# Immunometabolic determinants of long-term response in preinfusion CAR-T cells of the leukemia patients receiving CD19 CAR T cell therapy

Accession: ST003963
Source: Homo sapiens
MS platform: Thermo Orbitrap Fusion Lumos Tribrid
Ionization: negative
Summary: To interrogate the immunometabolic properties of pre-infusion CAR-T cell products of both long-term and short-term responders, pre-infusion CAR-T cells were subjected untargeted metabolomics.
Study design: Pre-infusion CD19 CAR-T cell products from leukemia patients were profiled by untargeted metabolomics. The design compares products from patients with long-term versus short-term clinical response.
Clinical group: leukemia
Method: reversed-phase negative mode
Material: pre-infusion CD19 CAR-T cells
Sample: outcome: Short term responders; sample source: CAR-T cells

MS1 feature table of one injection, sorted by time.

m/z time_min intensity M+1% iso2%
112.9994 3.19 2.6e5 - -
173.9264 3.20 2.2e5 - -
257.9137 3.20 7.0e4 - -
202.0899 3.23 3.6e5 - -
186.0661 3.23 6.5e4 - -
202.0994 3.24 1.5e5 - -
353.9897 3.24 6.2e4 - -
112.9994 3.25 2.5e5 - -
202.0579 3.25 1.4e5 - -
325.9954 3.25 5.5e4 - -
187.0755 3.25 5.1e4 - -
320.9711 3.26 4.0e5 10 31
310.9424 3.26 3.2e5 8 61
395.1439 3.26 2.2e5 18 -
124.0769 3.26 1.8e5 - -
168.0669 3.26 1.6e5 10 -
346.9191 3.26 1.2e5 - -
373.1618 3.26 1.1e5 19 -
380.9823 3.26 1.0e5 13 -
348.9161 3.26 1.0e5 - -
329.0046 3.26 1.0e5 13 -
275.9733 3.26 8.8e4 - -
398.9872 3.26 7.9e4 - -
462.0502 3.26 7.3e4 19 36
271.0549 3.26 7.0e4 - -
303.0050 3.26 5.6e4 - -
142.0875 3.27 3.2e5 7 -
447.9275 3.27 1.5e5 19 -
356.9247 3.27 1.3e5 20 -
244.0359 3.27 9.5e4 - -
202.4744 3.27 9.3e4 - -
315.0055 3.27 7.6e4 16 -
202.1026 3.27 7.6e4 - -
202.0512 3.27 6.8e4 - -
284.0543 3.27 6.0e4 - -
202.1089 3.27 5.4e4 - -
469.9093 3.27 5.3e4 47 -
242.0123 3.27 5.2e4 - -
268.9999 3.28 5.9e4 - -
131.0351 3.29 1.0e5 - -
202.0612 3.30 2.1e5 - -
201.6835 3.33 7.3e4 - -
180.9737 3.33 5.6e4 - -
202.0579 3.36 1.3e5 - -
178.9782 3.40 5.2e4 - -
239.9030 3.45 1.8e5 - -
488.8286 3.45 6.8e4 - -
135.9021 3.46 1.9e5 - -
136.9099 3.46 5.7e4 - -
375.8436 3.47 7.6e4 - -
202.4756 3.47 6.3e4 - -
611.1450 3.53 3.0e5 27 13
201.6849 3.53 6.7e4 - -
202.0900 3.54 1.9e5 - -
174.9563 3.56 2.6e5 - -
146.9661 3.61 9.3e4 - -
202.0995 3.64 7.9e4 - -
202.4722 3.64 5.5e4 - -
235.9442 3.66 1.7e5 - -
281.9501 3.66 1.3e5 - -
225.9157 3.66 1.0e5 - -
321.0495 3.66 9.0e4 - -
271.9214 3.66 7.4e4 - -
253.9552 3.67 7.7e4 - -
202.0612 3.69 1.5e5 - -
201.6823 3.76 5.6e4 - -
258.9158 3.78 6.1e4 - -
158.9788 3.80 5.8e4 - -
198.9375 3.85 1.9e5 - -
112.9994 3.91 3.1e5 - -
236.9290 3.91 1.4e5 - -
118.9270 3.91 8.1e4 - -
205.8390 3.93 4.2e5 - -
207.8363 3.93 4.0e5 - -
197.8089 3.93 2.7e5 - -
195.8116 3.93 2.1e5 - -
209.8335 3.93 1.3e5 - -
199.8063 3.93 1.3e5 - -
206.9720 3.93 5.7e4 - -
202.0931 3.95 3.2e5 - -
202.0994 3.95 1.5e5 - -
202.4730 3.95 1.0e5 - -
971.3108 3.95 1.0e5 98 -
201.6818 3.95 7.4e4 - -
501.9659 3.95 5.2e4 - -
588.0666 3.96 4.2e5 48 -
586.0966 3.96 3.0e5 12 -
427.0073 3.96 2.7e5 23 -
994.3147 3.96 2.3e5 71 -
572.1479 3.96 2.2e5 - -
150.0423 3.96 2.0e5 - -
350.0723 3.96 2.0e5 - -
366.9989 3.96 2.0e5 - -
303.0505 3.96 1.9e5 - -
330.0696 3.96 1.6e5 - -
202.0963 3.96 1.6e5 - -
401.9676 3.96 1.6e5 - -
365.0507 3.96 1.5e5 - -
201.6853 3.96 1.4e5 - -
718.0958 3.96 1.4e5 45 -
202.4756 3.96 1.1e5 - -
325.0325 3.96 1.1e5 - -
603.0779 3.96 1.1e5 45 -
415.0051 3.96 1.1e5 - -
751.2346 3.96 1.0e5 50 -
479.9840 3.96 9.9e4 - -
391.9390 3.96 9.7e4 - -
410.0012 3.96 8.6e4 - -
565.1766 3.96 8.3e4 - -
403.0489 3.96 7.9e4 - -
397.0319 3.96 7.1e4 - -
511.9213 3.96 7.0e4 37 -
382.0099 3.96 6.7e4 - -
393.9358 3.96 6.6e4 - -
352.0515 3.96 6.6e4 - -
305.0475 3.96 6.5e4 - -
687.1662 3.96 6.4e4 - -
318.0614 3.96 6.2e4 - -
380.0621 3.96 5.7e4 - -
556.9189 3.96 5.6e4 - -
403.9649 3.96 5.1e4 - -
400.0800 3.97 1.4e5 12 -
165.1487 3.97 1.1e5 - -
306.0768 3.97 7.2e4 - -
202.0612 3.98 3.7e5 - -
202.0456 3.98 1.2e5 - -
112.9994 4.01 3.0e5 - -
122.0249 4.01 1.3e5 - -
283.0686 4.01 7.6e4 - -
188.9132 4.02 7.3e4 - -
186.0775 4.05 7.9e4 - -
197.8090 4.06 1.4e5 - -
195.8117 4.06 1.1e5 - -
199.8064 4.06 5.7e4 - -
336.8591 4.10 7.6e4 - -
209.8335 4.11 7.1e4 - -
215.8685 4.12 3.9e5 - -
420.8413 4.12 5.5e4 - -
126.9052 4.13 2.9e5 - -
706.1368 4.13 2.2e5 27 8
125.8734 4.13 1.5e5 - -
227.8945 4.13 1.1e5 - -
157.8633 4.13 1.0e5 - -
197.9035 4.13 7.1e4 - -
759.0483 4.13 7.0e4 41 -
159.8603 4.13 6.8e4 - -
207.8363 4.14 2.3e5 - -
377.0840 4.14 1.1e5 9 -
225.8974 4.15 3.4e5 - -
217.8656 4.15 2.5e5 - -
135.9021 4.15 9.4e4 - -
127.8704 4.15 9.1e4 - -
115.9209 4.16 1.4e5 - -
378.1345 4.17 1.2e5 15 -
202.0576 4.18 1.2e5 - -
121.0446 4.18 1.2e5 - -
278.1150 4.18 7.5e4 - -
410.0504 4.18 6.7e4 - -
145.0509 4.19 3.6e5 7 -
197.0660 4.19 3.3e5 - -
123.9466 4.19 3.3e5 - -
266.0079 4.19 2.7e5 12 -
215.0755 4.19 1.9e5 - -
499.0699 4.19 1.6e5 22 33
472.0860 4.19 1.6e5 34 25
506.1619 4.19 1.5e5 30 -
435.0785 4.19 1.4e5 21 -
202.0994 4.19 1.3e5 - -
384.0694 4.19 1.1e5 42 -
141.9128 4.19 1.1e5 - -
714.2395 4.19 1.1e5 - -
265.0001 4.19 1.0e5 - -
715.2334 4.19 1.0e5 - -
251.9924 4.19 9.7e4 17 -
548.1565 4.19 9.5e4 - -
420.0463 4.19 9.3e4 - -
103.9204 4.19 8.5e4 - -
127.0402 4.19 8.3e4 - -
199.0818 4.19 7.9e4 - -
428.0797 4.19 7.8e4 - -
201.6827 4.19 7.7e4 - -
502.0054 4.19 7.2e4 - -
429.0870 4.19 6.4e4 - -
255.9791 4.19 6.2e4 - -
113.0245 4.19 6.1e4 - -
175.0616 4.19 6.0e4 - -
222.0968 4.19 5.7e4 - -
153.0754 4.19 5.7e4 - -
592.1631 4.19 5.4e4 - -
237.0050 4.19 5.2e4 - -
595.1556 4.19 5.2e4 - -
131.0352 4.20 2.7e5 5 -
352.0091 4.20 2.2e5 15 -
129.0195 4.20 1.7e5 8 -
247.9978 4.20 1.6e5 14 -
254.0079 4.20 1.1e5 - -
586.1287 4.20 1.0e5 29 -
202.0538 4.20 9.9e4 - -
664.1453 4.20 8.7e4 30 -
498.0627 4.20 8.5e4 - -
